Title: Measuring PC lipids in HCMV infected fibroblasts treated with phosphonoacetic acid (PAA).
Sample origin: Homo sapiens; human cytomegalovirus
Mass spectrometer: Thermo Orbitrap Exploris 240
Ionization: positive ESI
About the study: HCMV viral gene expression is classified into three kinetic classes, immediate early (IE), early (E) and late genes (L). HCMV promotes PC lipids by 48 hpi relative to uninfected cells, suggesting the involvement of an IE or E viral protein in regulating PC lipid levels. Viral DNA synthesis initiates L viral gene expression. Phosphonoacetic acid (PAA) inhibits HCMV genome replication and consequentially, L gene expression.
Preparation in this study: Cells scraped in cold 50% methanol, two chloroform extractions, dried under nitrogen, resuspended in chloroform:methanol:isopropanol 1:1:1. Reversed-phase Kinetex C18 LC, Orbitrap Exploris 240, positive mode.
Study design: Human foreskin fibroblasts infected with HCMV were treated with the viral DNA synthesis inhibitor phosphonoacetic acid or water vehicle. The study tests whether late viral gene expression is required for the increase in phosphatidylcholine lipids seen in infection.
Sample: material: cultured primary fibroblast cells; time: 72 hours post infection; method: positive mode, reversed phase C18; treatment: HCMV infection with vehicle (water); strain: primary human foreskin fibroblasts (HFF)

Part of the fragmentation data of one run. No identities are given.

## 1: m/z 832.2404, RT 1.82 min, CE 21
# m/z  norm. int.
127.8360  4
149.0450  5
221.0845  12
225.0436  7
239.0951  9
248.3033  5
281.0519  10
299.0618  27
355.0702  67
356.0714  6
359.0294  5
415.0367  8
429.0895  7
832.2407  100

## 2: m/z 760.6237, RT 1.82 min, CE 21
# m/z  norm. int.
95.8830  17
149.0450  34
149.8856  14
161.9007  18
173.2225  16
175.0693  15
203.0856  100
221.0847  40
239.0950  17
263.3267  16
281.0522  35
282.0517  18
299.0618  78
300.0626  29
301.0608  30
306.1320  17
342.0182  23
355.0700  40
357.0697  20
360.0298  19
361.0258  22
415.0377  19
417.0347  36
429.0909  28
431.0862  26
505.1058  31
548.2571  17
548.6132  24
575.4956  18
678.3491  18
739.6102  18

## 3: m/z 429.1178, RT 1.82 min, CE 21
# m/z  norm. int.
80.9479  2
193.0498  2
196.8654  1
203.0849  4
272.0849  1
341.0181  1
341.0651  2
359.0279  2
359.0765  2
385.0916  18
403.1041  1
429.1178  100

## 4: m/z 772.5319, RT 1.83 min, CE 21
# m/z  norm. int.
80.9479  44
115.0070  21
131.1458  20
199.9889  18
203.0858  100
221.0847  29
239.0957  26
384.4221  18
432.6930  30
609.7591  19
664.5271  27
666.5247  26

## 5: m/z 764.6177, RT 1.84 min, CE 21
# m/z  norm. int.
203.0853  100
262.0988  23
393.2132  21
426.1994  23
482.3636  22
484.1280  19
606.5716  25

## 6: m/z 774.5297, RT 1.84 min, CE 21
# m/z  norm. int.
97.8959  28
133.0951  30
186.9385  34
203.0850  100
252.2620  34
290.3502  25
305.0665  27
316.8057  31
391.8940  36
429.2151  32
537.1371  30
550.6085  42
666.5228  77
668.5215  54

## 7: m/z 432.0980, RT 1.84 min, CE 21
# m/z  norm. int.
50.9063  2
80.9480  8
82.9450  4
83.9941  3
98.9841  3
176.9879  3
196.8651  4
205.0457  3
256.8203  3
258.8189  3
274.0977  6
275.1020  14
381.7263  2
432.0980  100

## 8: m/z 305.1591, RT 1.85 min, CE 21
# m/z  norm. int.
203.0850  11
260.9911  37
262.9702  5
272.9906  6
275.0070  12
276.9863  9
291.0017  100
292.0023  9
305.1570  36

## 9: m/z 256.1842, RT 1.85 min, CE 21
# m/z  norm. int.
52.9467  2
80.9478  32
82.9449  10
138.9064  5
140.9036  6
194.0094  15
196.8656  4
198.8620  9
202.0665  4
209.2502  2
256.1842  100

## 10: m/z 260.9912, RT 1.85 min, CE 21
# m/z  norm. int.
80.9477  87
82.9447  95
106.0482  69
120.8683  83
123.1587  68
142.8998  77
164.9501  63
186.1002  68
189.0527  67
202.0897  100
247.0474  76

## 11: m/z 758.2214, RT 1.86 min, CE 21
# m/z  norm. int.
149.0450  6
158.9649  2
167.0553  3
171.9249  2
203.0853  11
212.0068  2
213.1385  2
221.0847  4
225.0427  7
239.0948  5
281.0508  10
299.0618  27
341.0187  6
344.9762  3
352.9921  2
353.7215  2
355.0695  11
359.0285  15
415.0365  12
429.0886  15
503.1061  12
758.2217  100

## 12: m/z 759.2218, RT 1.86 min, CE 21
# m/z  norm. int.
149.0449  5
158.1211  3
167.0557  3
203.0852  15
221.0841  6
222.0853  3
239.0946  5
248.0041  3
281.0517  9
282.0523  4
299.0617  20
300.0624  9
341.0172  4
342.0179  3
355.0693  5
356.0709  4
359.0287  10
360.0288  6
402.0255  3
415.0370  5
416.0369  8
429.0891  4
430.0884  5
503.1089  4
504.1072  8
670.0656  4
759.2214  100

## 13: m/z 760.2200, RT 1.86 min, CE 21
# m/z  norm. int.
82.9873  3
149.0450  5
203.0858  18
225.0428  6
281.0515  9
283.0480  4
299.0616  14
300.0618  6
301.0576  7
355.0692  7
359.0287  5
361.0281  4
415.0370  6
417.0370  7
429.0889  7
431.0899  4
459.9073  5
505.1068  10
572.9203  4
590.9253  4
604.1497  4
655.4383  4
668.5499  4
760.2198  100

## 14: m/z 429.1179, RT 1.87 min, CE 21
# m/z  norm. int.
76.0761  9
80.9478  46
87.9480  8
90.9987  7
96.9788  7
131.0223  8
163.8821  9
187.0803  9
193.0494  9
219.7762  9
234.9900  11
254.8247  10
256.8203  13
274.0982  18
314.3116  9
342.0672  12
368.9189  10
385.0924  17
386.0955  100
401.1885  9
426.4740  8
429.1168  10

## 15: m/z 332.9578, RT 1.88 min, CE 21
# m/z  norm. int.
203.0855  16
260.9906  4
275.0067  11
276.9861  61
291.0017  100
305.0166  17
309.0121  11
332.9578  39

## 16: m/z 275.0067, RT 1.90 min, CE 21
# m/z  norm. int.
80.9336  98
156.0783  88
175.0922  100
195.2234  82
231.7949  87

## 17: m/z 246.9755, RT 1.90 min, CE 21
# m/z  norm. int.
62.9939  13
83.0805  13
203.0850  100
211.1300  18
233.0314  63

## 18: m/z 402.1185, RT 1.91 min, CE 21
# m/z  norm. int.
57.9001  28
72.9392  29
135.0524  26
194.2367  30
202.0897  51
375.3191  32
383.9203  29
385.0918  100
390.9073  33

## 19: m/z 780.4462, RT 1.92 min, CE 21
# m/z  norm. int.
111.9165  10
196.8643  10
254.8238  15
256.8201  10
279.9960  10
299.0044  10
314.2444  9
430.6969  26
476.7192  12
514.7043  10
523.6532  10
546.6134  15
548.6084  14
685.0071  10
780.4453  100

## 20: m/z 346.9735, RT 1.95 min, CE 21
# m/z  norm. int.
260.9911  16
272.9915  9
275.0073  5
276.9866  6
291.0019  98
305.0175  100
309.0121  7
323.0279  6
346.9738  20

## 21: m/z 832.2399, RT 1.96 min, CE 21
# m/z  norm. int.
95.1193  5
149.0450  8
151.9277  5
167.0028  5
167.0554  6
203.0853  26
221.0838  10
225.0434  6
239.0952  9
281.0504  11
285.0098  7
299.0623  10
355.0698  60
359.0288  7
402.1198  5
415.0359  7
429.0888  11
518.6538  5
608.0282  5
832.2398  100

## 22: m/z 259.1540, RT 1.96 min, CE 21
# m/z  norm. int.
58.0014  4
80.9478  25
82.9449  21
117.0588  4
122.0687  4
129.0181  70
132.8829  4
185.0807  51
186.9895  4
197.0301  13
200.8596  9
213.0251  7
215.0400  30
217.0201  13
227.0402  15
245.0507  100
259.1529  40

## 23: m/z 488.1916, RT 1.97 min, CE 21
# m/z  norm. int.
80.9480  96
144.8306  60
159.8630  67
172.0073  64
193.0008  60
195.8555  71
220.9773  56
254.8231  100
256.8215  94
264.7791  58
326.9836  58
345.1905  77

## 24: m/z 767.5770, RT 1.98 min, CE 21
# m/z  norm. int.
91.9122  42
102.1280  56
253.2580  49
253.2743  51
290.9323  47
301.2630  52
321.6789  54
359.7959  49
382.9659  45
388.4622  48
410.3747  45
481.5503  45
500.5075  48
533.5898  49
606.5688  63
608.5620  100

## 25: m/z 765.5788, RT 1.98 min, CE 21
# m/z  norm. int.
99.8574  71
102.9570  71
124.8767  80
130.8750  73
424.0623  83
460.1380  77
571.8981  85
606.5670  100
629.0196  85
691.4464  96
704.5021  86

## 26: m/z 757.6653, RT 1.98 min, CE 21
# m/z  norm. int.
149.0451  32
203.0856  72
221.0847  15
225.0432  19
239.0948  26
281.0512  71
299.0616  100
341.0179  31
355.0695  62
359.0283  65
415.0368  44
418.9908  11
429.0891  52
483.7580  11
503.1070  41
625.0078  16

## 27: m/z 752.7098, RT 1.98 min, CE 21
# m/z  norm. int.
80.9478  100
109.9968  71
258.2166  63
362.8648  83
372.7332  62
433.4994  92
554.4592  60
560.0125  62
674.6605  59

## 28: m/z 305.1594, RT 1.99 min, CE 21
# m/z  norm. int.
185.0810  4
242.9814  5
260.9912  32
262.9704  4
272.9918  7
275.0074  11
276.9857  7
291.0019  100
292.0025  6
305.1570  9

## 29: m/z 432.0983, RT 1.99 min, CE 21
# m/z  norm. int.
80.9479  6
98.9849  3
132.0851  2
181.0655  3
182.0677  4
211.2619  2
229.7446  3
256.8200  3
267.8178  3
272.3387  3
274.0977  7
275.1019  17
281.3517  3
355.2985  4
432.0974  100

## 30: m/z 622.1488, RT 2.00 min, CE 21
# m/z  norm. int.
142.0625  56
155.9616  55
176.1423  60
199.9719  66
272.7968  66
382.2426  68
424.9503  100
435.8836  66

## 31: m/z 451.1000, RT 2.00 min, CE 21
# m/z  norm. int.
52.0619  2
60.0808  15
270.0852  2
451.0997  100

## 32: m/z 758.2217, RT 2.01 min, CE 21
# m/z  norm. int.
80.9479  3
149.0448  6
154.9422  2
167.0556  4
207.8394  2
221.0843  7
225.0435  3
239.0948  5
251.2252  2
281.0508  16
299.0619  23
315.7213  2
341.0188  5
341.7267  2
354.3777  2
355.0704  11
359.0280  13
415.0379  12
429.0879  12
503.1071  9
512.7629  2
758.2210  100

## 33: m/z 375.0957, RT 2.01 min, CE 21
# m/z  norm. int.
276.9863  44
291.0019  100
309.0124  9
375.0958  55

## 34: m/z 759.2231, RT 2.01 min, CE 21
# m/z  norm. int.
80.9480  3
100.1357  3
149.0451  7
221.0846  5
225.0428  3
237.8387  3
239.0951  7
281.0514  11
282.0526  7
299.0614  20
300.0622  9
341.0185  4
355.0701  7
356.0714  5
359.0283  5
360.0287  4
373.9238  3
415.0354  6
416.0377  6
429.0885  4
430.0876  5
479.0679  4
503.1075  4
504.1093  6
590.4013  3
734.1649  3
759.2223  100

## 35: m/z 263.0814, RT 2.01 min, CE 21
# m/z  norm. int.
50.9975  2
55.0273  2
83.9359  2
136.9254  2
147.0810  2
232.9597  5
248.9542  9
263.0811  100

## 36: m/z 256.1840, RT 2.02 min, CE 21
# m/z  norm. int.
80.9478  12
82.9449  6
138.9064  3
140.9035  3
194.0094  11
196.8649  2
198.8620  4
256.1842  100

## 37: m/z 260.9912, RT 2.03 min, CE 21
# m/z  norm. int.
82.9450  80
134.9063  66
179.9826  75
188.1397  66
247.0479  100

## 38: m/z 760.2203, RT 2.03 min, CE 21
# m/z  norm. int.
102.0365  4
118.9659  3
149.0448  9
184.0730  16
203.0851  18
238.7723  4
281.0520  6
299.0619  14
300.0609  7
301.0597  8
323.2882  4
341.0177  5
353.9063  4
355.0689  4
356.0697  5
359.0294  5
379.2774  4
417.0329  6
426.3564  4
431.0865  6
505.1066  8
546.6110  4
590.9251  9
604.9359  4
696.1591  3
732.0295  4
760.2208  100

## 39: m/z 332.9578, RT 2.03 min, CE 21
# m/z  norm. int.
258.9758  4
260.9916  6
272.9912  4
275.0067  31
276.9862  50
287.0070  4
291.0019  100
294.9964  4
303.0384  12
305.0175  29
309.0124  8
332.9581  34

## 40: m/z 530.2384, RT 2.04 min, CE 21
# m/z  norm. int.
102.1277  74
217.9768  28
403.7611  24
450.3235  29
498.9331  100
